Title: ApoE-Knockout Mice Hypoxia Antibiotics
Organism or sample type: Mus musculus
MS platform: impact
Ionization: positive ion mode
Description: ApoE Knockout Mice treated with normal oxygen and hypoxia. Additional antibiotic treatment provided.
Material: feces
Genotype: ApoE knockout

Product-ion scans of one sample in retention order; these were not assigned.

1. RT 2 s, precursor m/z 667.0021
624.0230 58,
623.0283 152,
622.0281 999,
621.0001 84,
602.0369 97,
582.0088 68,
558.0232 55,
540.0127 174,
433.7811 77,
398.9135 72,
370.9710 87,
333.8003 87,
288.9428 84,
250.9510 97,
161.9926 82

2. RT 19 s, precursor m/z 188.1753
183.1432 147,
175.9867 182,
172.9531 569,
165.0035 196,
160.0482 150,
154.9935 150,
154.9427 583,
149.0267 196,
136.9317 737,
134.9959 178,
128.0034 157,
125.9838 168,
118.9201 999,
114.9896 150,
110.0750 147,
100.0767 290,
84.9618 293,
70.0622 150

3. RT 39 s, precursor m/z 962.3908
800.3392 84,
657.2296 204,
509.2412 103,
495.1819 279,
366.1383 423,
306.1647 362,
292.1017 327,
275.0950 94,
274.0923 765,
256.0831 78,
205.0910 114,
204.0864 999,
189.0868 295,
186.0759 434,
168.0655 192,
167.0355 145,
138.0550 178,
126.0547 188

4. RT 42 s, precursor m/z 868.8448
790.3651 112,
789.3607 251,
657.2274 98,
603.3006 155,
573.2479 175,
555.2369 237,
369.1751 112,
292.1031 331,
275.0952 192,
274.0912 999,
256.0805 114,
217.1174 204,
215.0541 102,
204.0870 324,
197.0430 165,
179.0339 128,
168.0654 131,
167.0347 221

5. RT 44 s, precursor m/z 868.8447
790.3566 124,
789.3554 229,
622.0246 150,
603.2988 170,
573.2576 255,
555.2402 166,
292.1006 387,
275.0906 103,
274.0909 999,
256.0798 167,
217.1185 170,
214.0723 100,
204.0852 222,
197.0475 180,
186.0747 163,
167.0331 235,
138.0538 134,
126.0544 120

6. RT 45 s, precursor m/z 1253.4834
962.3924 147,
800.3434 313,
657.2298 249,
509.2446 195,
496.1801 237,
495.1770 402,
366.1386 370,
306.1645 560,
293.1014 181,
292.0998 713,
275.0901 182,
274.0932 856,
204.0871 999,
189.0894 326,
186.0744 302,
168.0647 236,
138.0537 215,
126.0566 215

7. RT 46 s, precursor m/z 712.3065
681.3665 153,
680.3605 349,
679.3610 881,
477.2853 151,
476.2838 547,
292.0986 364,
274.0909 999,
256.0817 226,
214.0704 163,
204.0855 188,
197.0434 337,
196.0581 166,
186.0778 192,
179.0336 163,
167.0343 384,
138.0542 277,
126.0558 149,
121.0285 197

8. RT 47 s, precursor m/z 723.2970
603.2967 276,
573.2490 219,
555.2380 501,
387.1877 208,
351.1675 193,
292.1021 344,
274.0913 999,
217.1181 694,
214.0712 229,
204.0865 484,
197.0438 293,
196.0642 177,
186.0761 403,
179.0322 205,
167.0344 320,
138.0549 489,
126.0546 281,
121.0274 239

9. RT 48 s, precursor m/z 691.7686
435.2091 203,
399.1838 159,
366.1329 184,
300.1195 241,
292.1012 466,
274.0925 999,
256.0774 172,
219.1338 129,
214.0678 141,
204.0874 361,
197.0435 298,
186.0782 241,
179.0332 284,
167.0334 235,
144.0677 155,
138.0536 293,
126.0566 193,
121.0278 364

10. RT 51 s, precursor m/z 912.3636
877.3912 95,
876.3932 283,
661.2819 100,
660.2834 194,
642.2677 121,
624.2643 108,
292.1011 249,
275.0948 182,
274.0917 999,
256.0819 94,
232.0833 95,
217.1189 101,
215.0551 144,
204.0866 135,
197.0418 112,
186.0750 81,
179.0340 127,
167.0340 218

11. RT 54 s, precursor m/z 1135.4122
874.3297 111,
657.2354 222,
366.1366 671,
293.1078 84,
292.1031 484,
275.0968 132,
274.0923 999,
256.0830 142,
232.0855 87,
205.0892 90,
204.0875 906,
197.0434 118,
186.0751 242,
168.0657 401,
167.0337 216,
163.0616 77,
138.0530 185,
126.0546 83

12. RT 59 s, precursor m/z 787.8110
627.2961 192,
605.3173 141,
516.2668 195,
417.1879 135,
399.1860 190,
314.0837 207,
292.1014 432,
275.0902 257,
274.0919 999,
215.0541 193,
204.0880 188,
197.0422 137,
186.0712 145,
179.0327 154,
167.0368 235,
144.0671 128,
138.0519 150,
126.0547 163

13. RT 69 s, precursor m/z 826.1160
624.0362 56,
623.0275 144,
622.0286 999,
584.5842 31,
549.1479 32,
316.0992 46,
284.0712 31,
214.1293 36,
205.0950 145,
189.0748 53,
188.0706 532,
162.0430 36,
147.0505 36,
146.0627 50,
144.0785 50,
143.0740 33,
138.0598 42,
118.0657 36

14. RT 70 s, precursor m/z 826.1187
624.0306 60,
623.0330 210,
622.0283 999,
621.9063 50,
540.0017 51,
206.0979 84,
205.0954 118,
204.0853 58,
201.1187 53,
189.0741 170,
188.0704 413,
182.0508 45,
179.0352 45,
167.0371 61,
159.0860 40,
146.0594 64,
145.0459 41,
142.0730 49

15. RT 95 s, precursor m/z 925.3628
737.3514 223,
657.2318 190,
534.2753 327,
495.1753 320,
368.1243 278,
325.1392 164,
324.1375 999,
307.1101 265,
292.0996 223,
279.1129 161,
274.0938 448,
209.0906 177,
204.0866 490,
186.0740 292,
168.0640 287,
160.0450 241,
144.0643 155,
126.0565 230

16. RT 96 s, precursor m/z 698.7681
449.2069 133,
446.2645 179,
428.2479 150,
316.1310 160,
292.1014 393,
274.0921 999,
256.0825 211,
247.1114 270,
228.1357 195,
215.0567 212,
214.0700 171,
204.0850 392,
197.0443 314,
186.0752 223,
178.0517 138,
167.0331 383,
138.0537 269,
121.0292 166

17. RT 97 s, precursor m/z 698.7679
449.2069 138,
446.2595 125,
316.1323 179,
292.1017 296,
275.0955 190,
274.0915 999,
256.0814 159,
247.1103 126,
232.0815 177,
204.0871 215,
203.0986 103,
197.0430 303,
196.0600 108,
186.0755 287,
168.0684 139,
167.0329 293,
126.0538 163,
121.0284 154

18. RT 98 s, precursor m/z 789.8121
632.2889 126,
631.2953 243,
431.2157 136,
366.1414 136,
344.1790 546,
292.1028 149,
274.0912 999,
256.0819 230,
229.1030 148,
214.0714 117,
204.0863 430,
197.0430 234,
186.0758 240,
179.0340 217,
168.0657 114,
167.0346 250,
138.0563 221,
126.0529 104

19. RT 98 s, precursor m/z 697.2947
449.2038 240,
446.2563 198,
428.2427 126,
316.1318 170,
292.1015 282,
275.0938 147,
274.0922 999,
256.0826 144,
247.1104 187,
228.1329 138,
204.0839 262,
197.0442 396,
196.0602 175,
186.0753 146,
179.0353 151,
167.0341 318,
126.0528 119,
121.0279 228

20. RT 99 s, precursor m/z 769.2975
506.2419 443,
417.1917 290,
399.1862 487,
358.1111 720,
318.1296 298,
300.1198 266,
292.0990 457,
274.0896 999,
238.0712 446,
214.0711 413,
204.0843 668,
196.0611 435,
186.0765 443,
182.0419 246,
179.0323 955,
167.0342 463,
138.0534 329,
126.0546 408

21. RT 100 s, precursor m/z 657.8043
444.2428 627,
343.2009 254,
325.1843 220,
316.1849 365,
292.1012 350,
274.0924 999,
256.0807 214,
230.1135 278,
215.1391 963,
214.0715 267,
204.0854 387,
197.0428 510,
186.0766 535,
167.0331 435,
151.0411 232,
144.0636 315,
138.0541 359,
121.0281 357

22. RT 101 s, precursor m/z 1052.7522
530.2739 63,
495.1804 131,
366.1381 82,
324.1384 87,
292.1016 384,
274.0907 999,
256.0816 138,
215.0557 94,
204.0864 495,
197.0445 150,
186.0742 213,
179.0340 67,
168.0646 129,
167.0340 190,
151.0418 60,
144.0632 60,
138.0548 151,
126.0534 125

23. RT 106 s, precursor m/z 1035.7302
624.0280 69,
623.0304 188,
622.0297 999,
366.1398 207,
358.1149 95,
274.0890 196,
205.0929 98,
204.0847 393,
186.0760 122,
179.0325 75,
168.0639 87,
144.1013 355,
138.0559 144,
126.0878 75,
118.0852 101,
100.1110 167,
100.0750 219,
83.0458 69

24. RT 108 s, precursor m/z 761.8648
753.4148 219,
752.4362 154,
751.4380 185,
308.1962 137,
292.1008 288,
274.0914 999,
256.0811 180,
211.1433 126,
204.0864 563,
197.0442 288,
186.0765 421,
179.0341 177,
168.0665 122,
167.0328 353,
144.0653 173,
138.0544 197,
126.0546 440,
121.0279 202

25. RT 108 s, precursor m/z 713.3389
656.3627 475,
308.1959 225,
292.1041 220,
275.0965 163,
274.0917 999,
214.0693 239,
211.1439 274,
204.0858 414,
197.0446 458,
186.0754 445,
183.1505 218,
179.0343 166,
178.0500 167,
168.0636 167,
167.0344 348,
144.0659 236,
126.0561 346,
121.0282 277

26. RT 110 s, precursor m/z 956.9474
751.4362 97,
495.1814 55,
292.1017 319,
275.0939 141,
274.0919 999,
256.0814 99,
232.0812 55,
215.1396 113,
215.0533 68,
204.0866 271,
197.0442 147,
186.0757 115,
179.0337 58,
168.0659 57,
167.0336 176,
138.0546 55,
126.0547 96,
121.0282 58

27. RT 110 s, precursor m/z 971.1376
623.0303 130,
622.0283 999,
540.0062 20,
351.1188 48,
350.1160 352,
333.0896 37,
305.0947 25,
274.0921 62,
211.0721 36,
204.0867 45,
193.0530 22,
192.0475 189,
174.0548 149,
164.0516 21,
160.0421 153,
106.0647 236

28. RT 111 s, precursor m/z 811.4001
752.4371 116,
751.4341 275,
308.1962 109,
292.1018 304,
275.0955 159,
274.0919 999,
256.0815 137,
215.1390 255,
215.0546 114,
211.1440 115,
204.0867 671,
197.0441 240,
186.0759 460,
167.0342 314,
144.0657 160,
138.0543 138,
126.0549 370,
121.0277 136

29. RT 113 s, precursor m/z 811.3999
752.4383 105,
751.4334 283,
366.1388 124,
308.1969 100,
292.1018 255,
275.0942 120,
274.0918 999,
256.0814 115,
215.1384 290,
211.1440 153,
204.0866 613,
197.0444 227,
186.0760 439,
167.0341 298,
144.0654 226,
138.0546 164,
126.0548 387,
121.0282 130

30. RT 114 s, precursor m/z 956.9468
752.4356 87,
751.4277 126,
495.1799 100,
292.1026 292,
275.0951 153,
274.0916 999,
256.0809 113,
215.1386 149,
215.0524 119,
204.0857 244,
197.0441 133,
196.0602 75,
186.0772 237,
179.0323 125,
168.0669 126,
167.0349 169,
138.0558 147,
126.0560 109

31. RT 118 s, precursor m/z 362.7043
351.2017 145,
269.0881 173,
249.1579 165,
229.0909 177,
217.1337 135,
204.1328 186,
186.1247 135,
167.0725 164,
161.1001 132,
160.0443 151,
147.1144 125,
145.1046 126,
137.0770 181,
136.0748 999,
129.1002 153,
120.0793 352,
91.0539 213,
84.0796 174

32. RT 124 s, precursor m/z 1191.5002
1112.5459 51,
1111.5459 72,
1032.5875 81,
1031.5865 133,
1014.5801 75,
1013.5756 114,
517.3013 52,
516.2984 150,
499.2896 179,
498.2873 539,
482.2798 49,
481.2807 208,
480.2766 674,
478.2596 48,
464.2683 94,
463.2693 297,
462.2670 999,
337.2520 130

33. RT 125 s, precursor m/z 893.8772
516.2991 31,
500.2857 25,
499.2890 65,
498.2863 247,
482.2805 40,
481.2789 92,
480.2756 314,
465.2657 20,
464.2688 82,
463.2697 285,
462.2663 999,
338.2562 61,
337.2512 182,
319.2437 36,
301.1191 25,
227.1409 21,
208.0644 37,
126.0200 44

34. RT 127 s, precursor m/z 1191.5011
1031.6052 183,
516.2988 333,
514.2722 157,
499.2886 238,
498.2815 470,
482.2830 192,
481.2784 432,
480.2765 870,
465.2827 169,
464.2812 370,
463.2697 354,
462.2664 999,
339.2708 146,
338.2529 155,
337.2502 157,
204.0878 157,
137.0620 146,
126.0225 250

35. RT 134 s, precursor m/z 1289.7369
1034.5898 64,
1033.5903 109,
1032.5908 220,
1031.5889 374,
518.2941 39,
517.2974 85,
516.2972 292,
501.2821 34,
500.2844 42,
499.2889 196,
498.2873 685,
482.2797 86,
481.2810 219,
480.2765 627,
464.2697 77,
463.2690 283,
462.2653 999,
337.2514 147

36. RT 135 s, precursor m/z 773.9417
498.2845 79,
482.2656 69,
480.2752 367,
464.2680 207,
463.2690 319,
462.2652 999,
352.1594 70,
338.2575 119,
337.2525 272,
319.2438 105,
300.1632 86,
299.1395 211,
213.1640 128,
199.1465 65,
191.0745 93,
184.0769 65,
145.1001 69,
126.0211 83

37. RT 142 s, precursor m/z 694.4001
557.8383 86,
486.2590 86,
390.2214 101,
389.2193 97,
372.1944 95,
316.1620 94,
302.1696 319,
279.1133 95,
276.1321 194,
258.1214 136,
248.1350 83,
215.1380 999,
186.1235 101,
186.0896 95,
185.0926 167,
157.0977 89,
155.0795 125,
120.0797 274

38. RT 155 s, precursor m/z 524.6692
333.0892 357,
317.2101 117,
305.0979 89,
271.2041 98,
259.0715 166,
251.1198 106,
217.0623 118,
213.1643 98,
201.0643 231,
191.0820 180,
189.0746 95,
184.0721 91,
173.0696 208,
165.0899 103,
160.0429 999,
145.0554 96,
114.0357 235,
106.0635 222

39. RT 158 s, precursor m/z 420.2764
297.2112 47,
245.2271 70,
198.0819 152,
197.0811 999,
182.0552 115,
179.1445 51,
175.1483 51,
170.0852 74,
169.0862 244,
165.0906 56,
165.0561 50,
154.0614 122,
151.0742 51,
137.0535 45,
124.1221 54,
122.0305 54,
98.1044 44,
97.1042 58

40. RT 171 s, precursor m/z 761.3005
476.1731 92,
475.1697 344,
457.1634 29,
301.1483 30,
300.1419 96,
299.1384 497,
241.1317 38,
186.0787 21,
185.0773 78,
184.0739 999,
124.9995 20

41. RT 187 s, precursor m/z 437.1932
437.1896 999,
344.1501 85,
256.1480 82,
190.9620 85,
189.1611 129,
186.1386 109,
182.9896 114,
172.1143 80,
168.1404 80,
163.1087 112,
160.0393 89,
143.0781 89,
125.0727 87,
121.0892 82,
115.0238 114,
107.0120 94,
94.0681 87,
93.0710 89

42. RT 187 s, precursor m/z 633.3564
633.3558 999,
506.3052 85,
505.3005 82,
472.3409 91,
185.0962 149,
164.0371 92,
159.1167 89,
155.0893 85,
145.1016 92,
144.0994 192,
130.0869 89,
130.0502 203,
129.0721 92,
122.0258 148,
117.0707 155,
109.1045 97,
91.0541 108,
85.0272 139

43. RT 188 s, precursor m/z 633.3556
633.3535 999,
411.2480 147,
201.1656 126,
185.1347 200,
165.0902 307,
162.0220 165,
149.1331 179,
147.1115 198,
145.1002 130,
144.1008 275,
143.0858 128,
131.0859 261,
130.0487 254,
119.0827 137,
117.0702 147,
107.0874 191,
91.0558 314,
85.0234 175

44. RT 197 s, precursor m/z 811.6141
625.5118 27,
552.5488 42,
496.3310 71,
495.3279 324,
495.2303 30,
494.3220 999,
477.3159 40,
476.3122 105,
318.2993 40,
311.2572 47,
258.1091 44,
185.0786 60,
184.0733 805,
146.9811 38,
124.9989 29,
105.1113 50,
104.1071 278,
86.0881 28

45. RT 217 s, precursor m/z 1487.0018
993.6765 80,
992.6754 266,
991.6707 492,
599.4384 31,
498.3450 47,
497.3418 265,
496.3397 999,
478.3273 32,
184.0744 98,
104.1069 94

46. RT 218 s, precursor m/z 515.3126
479.3287 27,
478.3294 57,
478.2569 21,
460.2495 115,
459.2470 999,
415.2210 34,
314.2768 48,
313.2734 319,
240.0968 24,
216.9787 44,
184.0742 40,
180.9580 21,
164.9910 28,
146.9819 252,
105.1104 24,
104.1071 537,
86.0968 41

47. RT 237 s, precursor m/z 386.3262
386.3231 603,
327.2477 279,
187.1473 115,
171.0736 78,
160.1276 80,
155.1498 71,
144.1034 387,
144.0595 76,
135.1063 69,
129.0737 69,
123.1148 69,
109.1030 143,
107.0846 69,
101.0373 71,
95.0829 121,
91.0734 67,
86.0330 76,
85.0294 999

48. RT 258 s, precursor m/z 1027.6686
782.5612 63,
723.4985 68,
548.3679 57,
548.2921 76,
547.3588 345,
546.3512 999,
543.8599 56,
524.3721 125,
506.3693 54,
502.3979 53,
489.2843 57,
488.2870 151,
487.2776 523,
184.0738 147,
146.9802 74,
146.0670 68,
105.1130 87,
104.1069 308

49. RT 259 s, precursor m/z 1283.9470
1283.9460 128,
762.5924 36,
761.5845 116,
760.5831 297,
759.5695 30,
758.5646 43,
546.3516 27,
525.3749 93,
524.3694 378,
185.0765 59,
184.0735 999,
104.1070 85

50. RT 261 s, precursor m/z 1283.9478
1283.9493 140,
762.5960 33,
761.5852 147,
760.5840 289,
758.5637 32,
547.3512 30,
546.3539 59,
526.3748 27,
525.3723 99,
524.3698 370,
506.3603 36,
185.0762 70,
184.0735 999,
104.1056 49

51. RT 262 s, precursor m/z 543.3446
529.4077 21,
506.3603 22,
488.2844 213,
487.2781 999,
443.2541 26,
363.2764 22,
342.3075 44,
341.3051 261,
300.2858 21,
291.2289 22,
284.2787 23,
283.2880 21,
247.2045 20,
209.1225 22,
164.9909 48,
146.9813 336,
104.1076 304,
86.0978 35

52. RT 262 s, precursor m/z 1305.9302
1305.9252 348,
810.6063 144,
784.5822 127,
783.5750 298,
782.5667 999,
780.5567 164,
724.4978 138,
723.4945 217,
547.3591 458,
546.3511 915,
524.3705 307,
487.2822 405,
366.1378 125,
204.0876 140,
184.0724 765,
146.9809 364,
104.1058 223,
86.0963 134

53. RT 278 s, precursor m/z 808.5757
808.5792 319,
806.5628 177,
750.5159 96,
749.5129 109,
748.4958 99,
747.4973 251,
627.5287 114,
625.5169 374,
624.5009 85,
623.4965 139,
605.5381 104,
603.5362 162,
601.5233 80,
552.5411 86,
184.0735 999,
164.9909 87,
146.9821 821,
97.1018 81

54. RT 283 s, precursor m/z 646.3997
646.4078 162,
628.3541 52,
538.4073 49,
527.1142 48,
472.2058 52,
471.3753 110,
470.3673 409,
469.3624 999,
469.2816 71,
468.3578 45,
223.1245 45,
199.0225 243,
189.1639 54,
184.0753 107,
166.0958 146,
125.1269 45,
123.1191 52,
90.9804 61

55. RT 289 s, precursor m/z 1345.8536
784.5879 32,
783.5590 40,
782.5601 48,
723.4953 53,
656.6260 44,
529.1910 31,
367.1410 107,
366.1394 999,
222.0997 39,
205.0905 87,
204.0868 673,
187.0822 43,
186.0759 352,
184.0717 43,
168.0652 46,
144.0667 54,
138.0556 46,
126.0542 53

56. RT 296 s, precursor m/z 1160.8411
806.5656 42,
785.5858 38,
784.5732 127,
783.5696 480,
782.5662 999,
782.3774 33,
780.5539 102,
756.5530 30,
725.4935 33,
724.4958 151,
723.4933 335,
600.5009 34,
599.5000 202,
577.5204 42,
184.0744 89,
147.9852 34,
146.9827 349,
86.0979 59

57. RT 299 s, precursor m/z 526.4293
506.3393 133,
367.3172 68,
327.2027 109,
304.0912 87,
283.2926 70,
270.2682 68,
195.1261 87,
185.0794 145,
184.0726 999,
177.1103 89,
155.0183 105,
133.0844 171,
133.0609 72,
124.9955 70,
104.1058 244,
89.0606 113,
87.0481 91,
86.0976 75

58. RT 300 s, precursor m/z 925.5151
784.5467 76,
782.5682 62,
599.5031 81,
547.3486 62,
473.2670 61,
341.3026 114,
339.2893 308,
338.2741 325,
337.2706 999,
325.0037 64,
292.0043 82,
207.1418 72,
184.0729 67,
167.0162 61,
137.1112 66,
135.1151 67,
121.1035 64,
119.0893 71

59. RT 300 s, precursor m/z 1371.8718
1369.8448 51,
783.5752 85,
782.5719 85,
761.5975 52,
682.6309 50,
664.6147 46,
599.5001 51,
367.1408 201,
366.1386 999,
283.3211 43,
205.0875 84,
204.0863 740,
187.0802 54,
186.0758 411,
184.0729 51,
144.0646 55,
140.0674 66,
138.0576 101

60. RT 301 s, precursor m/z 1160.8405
809.5812 41,
784.5750 177,
783.5694 705,
782.5654 999,
781.5575 50,
780.5535 78,
725.4965 47,
724.4912 148,
723.4942 373,
600.5020 157,
600.4501 43,
599.5021 201,
597.4858 53,
578.5146 46,
577.5189 83,
415.2239 60,
184.0729 167,
146.9804 292

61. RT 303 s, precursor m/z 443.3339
443.3335 999,
440.4346 76,
440.4027 92,
340.3264 161,
336.1618 63,
315.0755 61,
293.9370 65,
284.2652 172,
283.2622 149,
205.1234 65,
199.0063 63,
192.0756 67,
184.0635 143,
150.1042 90,
138.0549 65,
130.0893 63,
113.0441 67,
102.0916 65

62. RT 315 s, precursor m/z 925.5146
599.4931 70,
473.2619 64,
340.2998 73,
339.2884 258,
338.3638 57,
338.2765 315,
337.2733 999,
309.0239 57,
291.0013 75,
211.0351 67,
184.0811 64,
164.1542 65,
149.1309 57,
146.9837 173,
135.1155 108,
127.0725 57,
109.0986 60,
77.0367 75

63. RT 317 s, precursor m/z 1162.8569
785.5729 80,
784.5768 126,
783.5684 482,
783.4064 44,
782.5651 999,
781.5374 48,
780.5522 98,
725.4960 44,
724.4998 172,
723.4909 347,
721.4692 53,
600.5067 136,
599.5022 201,
577.5146 104,
184.0731 232,
164.9931 54,
146.9829 247,
86.0962 52

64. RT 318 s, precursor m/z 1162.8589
808.6063 87,
806.5709 159,
784.6171 103,
784.5615 111,
783.5720 516,
782.5645 999,
780.5394 109,
761.5936 68,
725.5071 109,
724.4970 80,
723.4899 241,
600.5062 157,
599.5009 264,
577.5308 91,
467.2578 86,
198.0895 161,
184.0732 698,
146.9811 498

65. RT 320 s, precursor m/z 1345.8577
783.5826 33,
782.5591 54,
656.6135 44,
638.6154 31,
368.1462 49,
367.1452 169,
366.1387 999,
205.0878 74,
204.0862 794,
187.0830 34,
186.0762 450,
184.0740 54,
168.0677 57,
144.0660 110,
138.0542 78,
127.0433 29,
126.0529 59,
100.0430 32

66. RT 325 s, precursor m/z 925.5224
808.5553 43,
664.4514 44,
605.5598 39,
473.2642 65,
339.2877 115,
339.2522 65,
338.2780 195,
337.2739 999,
337.2001 51,
311.2554 83,
274.0780 40,
271.2464 43,
255.1549 43,
238.0795 58,
185.0726 43,
155.0099 77,
97.1012 49,
97.0815 41

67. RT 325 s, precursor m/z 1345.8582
783.5703 33,
782.5651 123,
723.4872 30,
656.6184 53,
367.1402 189,
366.1394 999,
222.0938 29,
205.0920 87,
204.0865 910,
187.0828 55,
186.0764 385,
184.0716 28,
168.0641 39,
145.0646 25,
144.0650 50,
139.0597 30,
138.0573 97,
126.0543 80

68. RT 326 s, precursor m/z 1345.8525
782.5662 60,
780.5865 33,
656.6182 69,
368.1429 65,
367.1412 128,
366.1390 999,
282.2817 36,
206.0914 55,
205.0908 123,
204.0871 932,
187.0822 78,
186.0768 470,
168.0689 50,
145.0700 39,
144.0656 74,
138.0564 106,
126.0517 65,
84.0498 35

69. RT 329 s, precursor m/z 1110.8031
784.5742 120,
783.5693 447,
782.5643 999,
782.4088 26,
780.5536 59,
725.4989 38,
724.4990 138,
723.4922 363,
601.5053 33,
600.5083 80,
599.4995 195,
578.5214 25,
577.5194 86,
467.2614 23,
164.9929 41,
147.9838 27,
146.9814 282,
86.0981 29

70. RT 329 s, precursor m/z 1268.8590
786.5908 88,
784.5746 192,
783.5707 460,
782.5607 999,
781.5538 62,
780.5487 118,
724.4902 142,
724.3909 51,
723.4952 309,
721.4873 51,
600.5105 61,
599.4981 104,
577.5181 65,
526.3240 55,
504.3417 66,
184.0706 104,
146.9806 307,
86.0981 94

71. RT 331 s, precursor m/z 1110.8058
784.5734 158,
783.5690 435,
782.5652 999,
781.5617 40,
780.5546 46,
725.4965 50,
724.4977 168,
723.4922 336,
601.5043 39,
600.5012 102,
599.5009 216,
578.5245 39,
577.5184 75,
478.3335 27,
467.2487 30,
164.9917 71,
146.9823 396,
86.0946 30

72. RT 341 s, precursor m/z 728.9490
684.3815 57,
364.2704 66,
339.2967 69,
290.0877 76,
265.2860 56,
265.2633 73,
264.2668 140,
205.1575 68,
204.0857 93,
187.0843 59,
186.0751 108,
184.0733 999,
144.1049 57,
138.0561 172,
126.0556 56,
125.0001 61,
123.1148 56,
97.0128 68

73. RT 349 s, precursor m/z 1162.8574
810.5963 130,
808.5826 166,
806.5656 133,
784.6273 156,
784.5724 229,
783.5605 471,
782.5678 999,
780.5519 182,
760.5795 135,
725.5137 138,
724.4978 221,
723.4946 479,
602.5251 127,
599.4995 232,
577.5232 166,
185.0781 114,
184.0735 994,
146.9808 481

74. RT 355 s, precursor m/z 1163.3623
810.6077 121,
784.5651 159,
783.5732 407,
782.5648 568,
782.4952 142,
761.6038 126,
760.5763 111,
724.4895 154,
723.4865 260,
723.3972 92,
599.5043 190,
204.0869 97,
186.0764 76,
185.0809 85,
184.0734 999,
164.9908 83,
146.9831 303,
86.0947 90
